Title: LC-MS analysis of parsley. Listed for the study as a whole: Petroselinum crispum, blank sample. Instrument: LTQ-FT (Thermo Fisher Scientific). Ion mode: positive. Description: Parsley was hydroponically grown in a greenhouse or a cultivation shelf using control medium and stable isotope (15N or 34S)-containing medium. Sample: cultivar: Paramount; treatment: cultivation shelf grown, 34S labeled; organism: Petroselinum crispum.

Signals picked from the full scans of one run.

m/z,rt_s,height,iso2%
280.993,561,2.9e4,-
267.013,561,1.9e4,-
280.993,572,9.0e4,-
192.062,572,1.5e4,-
267.013,576,6.7e4,-
243.997,579,3.9e4,-
538.936,579,2.4e4,63
581.538,579,1.8e4,-
239.967,579,1.7e4,-
526.155,579,1.6e4,-
423.955,581,1.2e5,44
280.993,581,1.1e5,-
266.016,581,5.9e4,-
537.935,581,4.2e4,-
400.939,581,3.1e4,-
496.909,583,2.1e4,-
613.843,583,2.1e4,-
402.936,583,1.6e4,-
309.975,584,2.7e4,-
197.041,584,2.2e4,-
583.895,584,1.9e4,-
582.894,584,1.7e4,-
243.001,586,3.8e4,-
218.984,586,3.2e4,-
539.932,586,2.7e4,-
690.579,586,1.8e4,-
649.959,586,1.7e4,-
552.466,586,1.7e4,-
257.977,588,8.7e4,-
151.035,588,2.8e4,-
843.092,588,2.3e4,-
192.062,588,2.2e4,-
517.715,588,2.2e4,-
562.951,588,2.1e4,-
614.739,588,1.9e4,-
480.416,588,1.8e4,-
512.886,590,2.5e4,-
519.210,590,2.1e4,-
613.872,590,2.1e4,-
197.041,590,1.8e4,-
